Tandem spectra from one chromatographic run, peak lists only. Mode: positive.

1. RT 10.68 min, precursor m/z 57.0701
#1 53.0025 <999>

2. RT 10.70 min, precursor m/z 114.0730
#1 71.0290 <45>
#2 72.0806 <37>
#3 72.9370 <382>
#4 73.0467 <218>
#5 86.0711 <78>
#6 90.9476 <236>
#7 91.0572 <999>
#8 108.9583 <62>

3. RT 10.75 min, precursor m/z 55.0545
#1 51.0233 <20>
#2 53.0025 <195>
#3 53.0389 <368>
#4 55.0545 <999>

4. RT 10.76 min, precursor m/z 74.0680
#1 56.0498 <188>
#2 56.0578 <999>
#3 57.0337 <81>
#4 59.5214 <284>
#5 60.0216 <68>
#6 60.5199 <115>
#7 68.5264 <163>
#8 69.0269 <56>
#9 71.0292 <331>

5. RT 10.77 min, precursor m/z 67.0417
#1 53.0028 <799>
#2 62.2558 <966>
#3 65.0389 <999>

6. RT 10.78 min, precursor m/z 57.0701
#1 53.0025 <999>

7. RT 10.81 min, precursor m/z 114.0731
#1 71.0290 <51>
#2 72.0807 <34>
#3 72.9371 <343>
#4 73.0467 <233>
#5 86.0712 <79>
#6 90.9476 <218>
#7 91.0572 <999>
#8 108.9582 <55>

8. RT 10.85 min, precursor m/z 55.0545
#1 53.0025 <182>
#2 53.0138 <23>
#3 53.0389 <366>
#4 55.0545 <999>

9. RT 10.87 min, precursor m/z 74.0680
#1 56.0498 <290>
#2 56.0579 <999>
#3 57.0337 <88>
#4 58.9981 <69>
#5 59.5212 <357>
#6 60.5201 <159>
#7 68.5264 <164>
#8 69.0268 <130>
#9 71.0291 <223>
#10 74.0682 <220>

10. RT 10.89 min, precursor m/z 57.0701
#1 53.0025 <999>

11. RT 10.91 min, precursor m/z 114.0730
#1 71.0290 <53>
#2 72.0807 <36>
#3 72.9370 <354>
#4 73.0467 <223>
#5 86.0711 <79>
#6 90.9476 <237>
#7 91.0572 <999>
#8 108.9581 <59>

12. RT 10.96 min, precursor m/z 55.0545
#1 51.0233 <13>
#2 53.0025 <178>
#3 53.0389 <352>
#4 55.0545 <999>

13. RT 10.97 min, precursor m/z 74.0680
#1 56.0498 <279>
#2 56.0578 <999>
#3 57.0337 <81>
#4 59.5212 <357>
#5 60.0217 <101>
#6 60.5199 <77>
#7 68.5264 <231>
#8 69.5251 <99>
#9 71.0291 <205>
#10 74.0680 <251>

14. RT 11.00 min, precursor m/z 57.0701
#1 53.0024 <999>

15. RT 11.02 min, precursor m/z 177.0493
#1 127.9401 <39>
#2 159.1171 <46>
#3 177.0497 <999>

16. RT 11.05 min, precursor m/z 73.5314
#1 53.0388 <32>
#2 55.0545 <999>
#3 56.0578 <71>
#4 68.5264 <34>

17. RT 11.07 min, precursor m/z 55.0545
#1 53.0025 <210>
#2 53.0389 <389>
#3 55.0545 <999>

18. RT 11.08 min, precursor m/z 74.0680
#1 56.0497 <175>
#2 56.0579 <999>
#3 57.0336 <73>
#4 59.5213 <258>
#5 60.5199 <111>
#6 68.5264 <259>
#7 71.0291 <285>
#8 71.5304 <114>
#9 72.0276 <86>
#10 74.0679 <299>

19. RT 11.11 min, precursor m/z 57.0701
#1 53.0025 <999>

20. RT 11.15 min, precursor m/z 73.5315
#1 53.0388 <33>
#2 55.0545 <999>
#3 56.0578 <67>
#4 59.5212 <43>
#5 68.5265 <36>
#6 71.0291 <31>

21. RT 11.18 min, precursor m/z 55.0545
#1 53.0025 <181>
#2 53.0389 <339>
#3 55.0545 <999>

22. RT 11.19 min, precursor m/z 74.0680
#1 56.0496 <200>
#2 56.0578 <999>
#3 57.0337 <117>
#4 59.5213 <250>
#5 60.0215 <86>
#6 60.5200 <104>
#7 68.5265 <310>
#8 69.5253 <77>
#9 71.0290 <274>
#10 74.0680 <209>

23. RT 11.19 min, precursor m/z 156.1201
#1 72.9369 <113>
#2 77.0417 <118>
#3 90.9474 <84>
#4 105.0727 <999>
#5 113.9636 <66>
#6 114.9655 <85>
#7 132.9753 <90>
#8 133.1043 <362>

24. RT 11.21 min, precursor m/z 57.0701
#1 53.0025 <999>

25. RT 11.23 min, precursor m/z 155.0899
#1 72.9370 <425>
#2 90.9476 <277>
#3 98.0775 <33>
#4 108.9581 <62>
#5 113.9635 <999>
#6 126.0918 <832>
#7 131.9741 <697>
#8 155.0903 <567>

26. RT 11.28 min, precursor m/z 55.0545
#1 51.0232 <20>
#2 52.0189 <11>
#3 53.0025 <182>
#4 53.0389 <345>
#5 55.0545 <999>

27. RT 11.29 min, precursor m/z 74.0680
#1 56.0578 <999>
#2 57.0336 <79>
#3 59.5212 <362>
#4 62.8336 <65>
#5 68.5263 <344>
#6 71.0291 <163>
#7 72.0278 <65>
#8 74.0680 <246>

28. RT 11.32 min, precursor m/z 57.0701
#1 53.0025 <999>

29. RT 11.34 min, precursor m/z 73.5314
#1 53.0390 <34>
#2 55.0545 <999>
#3 56.0578 <75>
#4 59.5213 <57>

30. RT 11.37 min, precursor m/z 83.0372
#1 55.0545 <625>
#2 59.9986 <58>
#3 60.0218 <90>
#4 60.9578 <75>
#5 60.9956 <59>
#6 70.9509 <68>
#7 71.0291 <999>
#8 72.0278 <317>
#9 80.0342 <435>
#10 81.0329 <127>

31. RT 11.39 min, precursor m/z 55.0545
#1 51.0233 <17>
#2 53.0025 <180>
#3 53.0389 <423>
#4 55.0545 <999>

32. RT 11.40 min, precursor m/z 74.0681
#1 56.0498 <193>
#2 56.0578 <999>
#3 58.9978 <86>
#4 59.5213 <310>
#5 60.5199 <152>
#6 68.5265 <273>
#7 69.0266 <84>
#8 71.0292 <255>
#9 72.0277 <100>
#10 74.0681 <202>

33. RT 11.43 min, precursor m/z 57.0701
#1 53.0025 <999>

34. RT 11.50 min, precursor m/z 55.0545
#1 51.0233 <19>
#2 53.0025 <187>
#3 53.0389 <336>
#4 55.0545 <999>

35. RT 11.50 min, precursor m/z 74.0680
#1 56.0498 <247>
#2 56.0578 <999>
#3 57.0337 <133>
#4 59.5214 <633>
#5 60.0215 <86>
#6 60.5200 <100>
#7 67.9930 <95>
#8 68.5266 <427>
#9 71.0290 <369>
#10 74.0681 <352>

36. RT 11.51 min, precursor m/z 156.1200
#1 72.9371 <97>
#2 77.0416 <68>
#3 82.1124 <41>
#4 90.9475 <71>
#5 93.0365 <94>
#6 105.0729 <999>
#7 113.9637 <95>
#8 114.9658 <70>
#9 132.9758 <52>
#10 133.1040 <313>

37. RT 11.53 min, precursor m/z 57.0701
#1 53.0025 <999>

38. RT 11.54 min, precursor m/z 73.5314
#1 53.0388 <35>
#2 55.0545 <999>
#3 56.0579 <60>
#4 59.5213 <84>

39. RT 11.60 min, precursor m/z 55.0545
#1 53.0025 <163>
#2 53.0389 <387>
#3 55.0545 <999>

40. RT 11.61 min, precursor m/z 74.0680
#1 56.0497 <158>
#2 56.0578 <999>
#3 58.9981 <74>
#4 59.5213 <367>
#5 60.0220 <83>
#6 60.5200 <87>
#7 68.5265 <251>
#8 71.0290 <269>
#9 71.5297 <86>
#10 72.0277 <70>

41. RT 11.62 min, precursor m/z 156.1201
#1 72.9369 <65>
#2 73.9378 <54>
#3 77.0419 <100>
#4 105.0729 <999>
#5 113.9638 <77>
#6 114.9640 <51>
#7 121.0676 <50>
#8 131.9742 <87>
#9 132.9770 <52>
#10 133.1039 <344>

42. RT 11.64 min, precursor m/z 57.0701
#1 53.0026 <999>

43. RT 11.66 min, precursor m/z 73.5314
#1 53.0389 <41>
#2 55.0545 <999>
#3 56.0578 <64>
#4 59.5213 <45>

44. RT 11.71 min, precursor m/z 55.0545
#1 51.0231 <18>
#2 53.0025 <184>
#3 53.0389 <419>
#4 55.0545 <999>

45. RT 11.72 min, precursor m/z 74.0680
#1 56.0496 <183>
#2 56.0578 <999>
#3 57.0337 <120>
#4 59.5214 <406>
#5 60.0217 <109>
#6 60.5201 <101>
#7 68.5265 <319>
#8 71.0290 <134>
#9 71.5298 <83>
#10 72.0277 <103>

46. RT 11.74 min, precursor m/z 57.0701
#1 53.0025 <999>

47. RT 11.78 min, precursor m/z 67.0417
#1 52.0559 <451>
#2 53.0026 <569>
#3 54.1624 <439>
#4 64.4142 <482>
#5 64.9531 <538>
#6 65.0386 <999>

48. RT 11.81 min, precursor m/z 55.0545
#1 53.0025 <186>
#2 53.0389 <389>
#3 55.0545 <999>

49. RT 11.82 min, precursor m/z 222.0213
#1 101.8776 <46>
#2 177.1278 <74>
#3 204.0114 <118>
#4 204.2312 <58>
#5 212.9083 <52>
#6 222.0216 <999>

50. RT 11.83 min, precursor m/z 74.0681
#1 56.0497 <284>
#2 56.0578 <999>
#3 58.9979 <115>
#4 59.5213 <523>
#5 60.0215 <149>
#6 60.5200 <168>
#7 68.5264 <255>
#8 71.0291 <225>
#9 72.0277 <96>
#10 74.0680 <230>

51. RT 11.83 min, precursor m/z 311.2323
#1 161.0955 <142>
#2 199.1483 <132>
#3 213.1634 <158>
#4 241.1578 <370>
#5 258.1845 <137>
#6 259.1687 <999>
#7 276.1935 <398>
#8 277.1807 <312>
#9 294.2073 <145>
#10 311.2318 <175>

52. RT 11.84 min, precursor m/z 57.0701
#1 53.0025 <999>

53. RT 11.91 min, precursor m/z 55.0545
#1 51.0232 <18>
#2 53.0025 <192>
#3 53.0389 <384>
#4 55.0545 <999>

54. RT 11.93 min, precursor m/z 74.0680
#1 56.0497 <269>
#2 56.0578 <999>
#3 57.0338 <208>
#4 59.5214 <442>
#5 60.5202 <89>
#6 66.9820 <77>
#7 68.5264 <198>
#8 69.5253 <196>
#9 71.0292 <283>
#10 74.0681 <317>

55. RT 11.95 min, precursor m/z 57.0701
#1 53.0025 <999>

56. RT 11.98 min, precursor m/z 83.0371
#1 55.0545 <599>
#2 60.9579 <62>
#3 69.0266 <90>
#4 71.0290 <999>
#5 72.0277 <227>
#6 80.0342 <397>

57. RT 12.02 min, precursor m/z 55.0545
#1 53.0025 <187>
#2 53.0389 <366>
#3 55.0545 <999>

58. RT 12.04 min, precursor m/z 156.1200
#1 72.9370 <60>
#2 77.0416 <111>
#3 93.0364 <64>
#4 105.0729 <999>
#5 113.9637 <79>
#6 114.0658 <46>
#7 123.0833 <69>
#8 131.9739 <54>
#9 132.9745 <65>
#10 133.1042 <397>

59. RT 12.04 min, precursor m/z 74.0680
#1 56.0497 <263>
#2 56.0578 <999>
#3 57.0339 <137>
#4 57.0450 <112>
#5 59.5215 <422>
#6 60.0217 <176>
#7 60.5200 <136>
#8 68.5263 <256>
#9 69.0267 <129>
#10 71.0291 <485>

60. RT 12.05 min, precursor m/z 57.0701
#1 53.0024 <999>

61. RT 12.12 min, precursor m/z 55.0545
#1 51.0233 <18>
#2 53.0025 <177>
#3 53.0389 <395>
#4 55.0545 <999>

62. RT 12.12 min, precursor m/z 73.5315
#1 53.0389 <33>
#2 55.0545 <999>
#3 56.0578 <63>
#4 59.5212 <46>
#5 68.5265 <38>

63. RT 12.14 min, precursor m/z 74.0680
#1 56.0497 <265>
#2 56.0578 <999>
#3 57.0337 <158>
#4 59.5213 <511>
#5 60.0215 <91>
#6 60.5199 <96>
#7 68.5264 <318>
#8 71.0293 <195>
#9 71.5296 <112>
#10 74.0680 <259>

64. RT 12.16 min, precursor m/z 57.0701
#1 53.0025 <999>

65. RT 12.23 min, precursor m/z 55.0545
#1 51.0232 <25>
#2 53.0025 <181>
#3 53.0389 <373>
#4 55.0545 <999>

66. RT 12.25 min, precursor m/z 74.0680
#1 56.0497 <272>
#2 56.0578 <999>
#3 56.0604 <130>
#4 57.0338 <135>
#5 59.5213 <533>
#6 60.0215 <114>
#7 60.5201 <127>
#8 68.5264 <247>
#9 71.0292 <163>
#10 74.0681 <306>

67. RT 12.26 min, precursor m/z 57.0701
#1 53.0025 <999>

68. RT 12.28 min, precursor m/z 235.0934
#1 75.9906 <43>
#2 235.0938 <999>

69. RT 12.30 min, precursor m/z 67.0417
#1 53.0023 <365>
#2 65.0386 <999>

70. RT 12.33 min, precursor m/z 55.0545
#1 53.0025 <189>
#2 53.0389 <413>
#3 55.0545 <999>

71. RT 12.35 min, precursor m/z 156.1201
#1 72.9371 <72>
#2 77.0418 <108>
#3 105.0729 <999>
#4 113.9634 <54>
#5 114.0661 <38>
#6 114.9661 <41>
#7 121.0676 <48>
#8 131.9742 <58>
#9 132.9748 <55>
#10 133.1041 <372>

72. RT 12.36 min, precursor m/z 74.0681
#1 56.0497 <279>
#2 56.0579 <999>
#3 57.0337 <98>
#4 59.5213 <303>
#5 60.5198 <93>
#6 67.9634 <62>
#7 68.5264 <199>
#8 69.0267 <141>
#9 71.0291 <310>
#10 74.0678 <330>

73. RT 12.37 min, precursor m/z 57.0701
#1 53.0026 <999>

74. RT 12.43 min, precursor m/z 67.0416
#1 62.2241 <770>
#2 65.0387 <999>

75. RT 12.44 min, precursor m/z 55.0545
#1 51.0233 <16>
#2 53.0025 <181>
#3 53.0389 <347>
#4 55.0545 <999>

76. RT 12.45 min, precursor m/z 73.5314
#1 53.0388 <40>
#2 55.0545 <999>
#3 56.0579 <61>
#4 59.5211 <64>
#5 68.5265 <39>
#6 71.0291 <31>

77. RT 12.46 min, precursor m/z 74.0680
#1 56.0497 <246>
#2 56.0578 <999>
#3 57.0338 <146>
#4 57.0449 <72>
#5 59.5213 <432>
#6 60.0217 <167>
#7 60.5200 <120>
#8 68.5264 <309>
#9 71.0291 <250>
#10 74.0681 <248>

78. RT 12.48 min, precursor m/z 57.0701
#1 53.0025 <999>

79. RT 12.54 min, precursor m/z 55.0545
#1 51.0233 <12>
#2 53.0025 <175>
#3 53.0389 <358>
#4 55.0545 <999>

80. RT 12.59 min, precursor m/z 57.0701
#1 53.0025 <999>

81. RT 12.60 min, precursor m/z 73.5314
#1 53.0389 <47>
#2 55.0545 <999>
#3 56.0578 <50>
#4 59.5213 <48>
#5 68.5264 <36>
#6 71.0292 <42>

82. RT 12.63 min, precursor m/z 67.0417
#1 50.9338 <571>
#2 53.0025 <999>

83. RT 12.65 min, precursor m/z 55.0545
#1 51.0232 <14>
#2 53.0025 <178>
#3 53.0389 <388>
#4 55.0545 <999>

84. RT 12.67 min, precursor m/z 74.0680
#1 56.0497 <281>
#2 56.0578 <999>
#3 57.0337 <109>
#4 59.5213 <445>
#5 60.0216 <92>
#6 68.5264 <287>
#7 69.0268 <88>
#8 71.0291 <319>

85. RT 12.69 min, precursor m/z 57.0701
#1 53.0024 <999>

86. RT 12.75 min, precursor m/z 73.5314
#1 55.0545 <999>
#2 56.0578 <72>
#3 59.5213 <55>
#4 71.0291 <43>

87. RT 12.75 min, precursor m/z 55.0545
#1 51.0233 <12>
#2 53.0025 <186>
#3 53.0389 <351>
#4 55.0545 <999>

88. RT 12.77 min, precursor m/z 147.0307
#1 64.9274 <40>
#2 97.0076 <40>
#3 119.0850 <38>
#4 123.9643 <274>
#5 124.0148 <999>
#6 142.0251 <181>
#7 147.0304 <55>

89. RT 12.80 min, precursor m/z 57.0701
#1 53.0025 <999>

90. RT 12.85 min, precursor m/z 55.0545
#1 51.0232 <14>
#2 53.0025 <200>
#3 53.0389 <357>
#4 55.0545 <999>

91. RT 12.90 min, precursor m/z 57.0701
#1 53.0025 <999>

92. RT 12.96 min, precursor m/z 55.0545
#1 51.0233 <17>
#2 53.0025 <191>
#3 53.0389 <379>
#4 55.0545 <999>

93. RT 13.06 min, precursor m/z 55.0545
#1 53.0025 <184>
#2 53.0389 <384>
#3 55.0545 <999>

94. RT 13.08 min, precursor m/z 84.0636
#1 52.8340 <249>
#2 53.0882 <197>
#3 56.0497 <999>
#4 56.8875 <219>

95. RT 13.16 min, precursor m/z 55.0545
#1 51.0233 <26>
#2 53.0025 <189>
#3 53.0389 <407>
#4 55.0545 <999>

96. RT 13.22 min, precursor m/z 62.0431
#1 53.1509 <23>
#2 59.4438 <28>
#3 62.0432 <999>

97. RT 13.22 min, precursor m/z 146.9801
#1 64.9274 <154>
#2 91.0541 <33>
#3 105.0699 <34>
#4 105.9537 <41>
#5 119.0856 <42>
#6 123.9642 <999>
#7 124.0149 <112>
#8 146.9799 <41>

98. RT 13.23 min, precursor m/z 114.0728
#1 72.9371 <999>
#2 73.0468 <58>
#3 86.0712 <66>
#4 90.9476 <643>
#5 91.0572 <239>
#6 108.9582 <178>

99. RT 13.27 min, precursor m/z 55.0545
#1 51.0233 <21>
#2 53.0025 <182>
#3 53.0389 <363>
#4 55.0545 <999>

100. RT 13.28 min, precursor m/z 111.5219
#1 70.9418 <548>
#2 88.0040 <899>
#3 88.9522 <344>
#4 89.0018 <654>
#5 97.0094 <999>
#6 98.0071 <740>
#7 106.0147 <152>
#8 106.9627 <74>
#9 107.0126 <86>
#10 109.0276 <60>

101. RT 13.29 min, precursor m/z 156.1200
#1 72.9370 <208>
#2 73.9375 <83>
#3 77.0416 <88>
#4 90.9476 <150>
#5 105.0729 <999>
#6 113.9636 <259>
#7 114.9657 <234>
#8 131.9741 <158>
#9 132.9760 <223>
#10 133.1041 <374>

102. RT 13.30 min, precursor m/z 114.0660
#1 72.9371 <999>
#2 86.0712 <31>
#3 90.9476 <493>
#4 91.0572 <81>
#5 108.9581 <83>
#6 114.0661 <274>

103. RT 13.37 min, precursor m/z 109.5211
#1 72.9370 <34>
#2 77.9985 <36>
#3 86.0062 <42>
#4 87.0039 <999>
#5 96.0092 <294>

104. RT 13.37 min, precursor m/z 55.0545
#1 51.0233 <15>
#2 53.0025 <164>
#3 53.0389 <359>
#4 55.0545 <999>

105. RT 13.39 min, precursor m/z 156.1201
#1 72.9370 <223>
#2 73.9375 <95>
#3 77.0416 <99>
#4 90.9476 <153>
#5 105.0729 <999>
#6 113.9635 <263>
#7 114.9658 <260>
#8 131.9740 <189>
#9 132.9761 <221>
#10 133.1042 <357>

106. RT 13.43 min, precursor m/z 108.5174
#1 67.0544 <102>
#2 77.0008 <47>
#3 81.0699 <34>
#4 85.0067 <87>
#5 86.0062 <999>
#6 94.0120 <32>
#7 95.0115 <213>

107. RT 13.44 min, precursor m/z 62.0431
#1 54.1486 <29>
#2 55.1826 <34>
#3 62.0432 <999>

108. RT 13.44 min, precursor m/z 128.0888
#1 59.0313 <60>
#2 62.9897 <96>
#3 75.0260 <64>
#4 77.0416 <899>
#5 81.0001 <130>
#6 82.0650 <117>
#7 85.0067 <219>
#8 93.0365 <335>
#9 105.0729 <999>
#10 128.0891 <83>

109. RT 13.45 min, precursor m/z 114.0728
#1 72.9371 <999>
#2 90.9476 <488>
#3 91.0572 <78>
#4 108.9581 <92>

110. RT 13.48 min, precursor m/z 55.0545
#1 51.0232 <13>
#2 53.0025 <205>
#3 53.0389 <393>
#4 55.0545 <999>

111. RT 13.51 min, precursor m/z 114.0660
#1 72.9370 <999>
#2 86.0711 <31>
#3 90.9475 <464>
#4 91.0572 <82>
#5 108.9581 <90>
#6 114.0660 <300>

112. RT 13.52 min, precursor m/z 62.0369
#1 62.0368 <691>
#2 62.0431 <999>
#3 62.0488 <132>

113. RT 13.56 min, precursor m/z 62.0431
#1 51.1059 <30>
#2 62.0432 <999>

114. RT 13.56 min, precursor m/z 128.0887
#1 62.9898 <115>
#2 75.0260 <63>
#3 77.0416 <924>
#4 81.0001 <143>
#5 82.0650 <106>
#6 85.0067 <101>
#7 93.0365 <349>
#8 96.9951 <61>
#9 105.0729 <999>
#10 128.0892 <71>

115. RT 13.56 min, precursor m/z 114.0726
#1 72.9370 <999>
#2 86.0711 <34>
#3 90.9475 <507>
#4 91.0572 <103>
#5 108.9581 <92>

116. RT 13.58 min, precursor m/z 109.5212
#1 72.9370 <32>
#2 77.9985 <39>
#3 86.0062 <37>
#4 87.0039 <999>
#5 96.0092 <304>

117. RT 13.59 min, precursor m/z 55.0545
#1 53.0025 <178>
#2 53.0389 <334>
#3 55.0545 <999>

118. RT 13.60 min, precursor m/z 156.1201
#1 72.9371 <97>
#2 73.9375 <47>
#3 77.0416 <108>
#4 93.0366 <58>
#5 105.0729 <999>
#6 113.9636 <130>
#7 114.9660 <117>
#8 131.9741 <80>
#9 132.9759 <82>
#10 133.1041 <369>

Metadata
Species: Homo sapiens
Material: saliva
Method: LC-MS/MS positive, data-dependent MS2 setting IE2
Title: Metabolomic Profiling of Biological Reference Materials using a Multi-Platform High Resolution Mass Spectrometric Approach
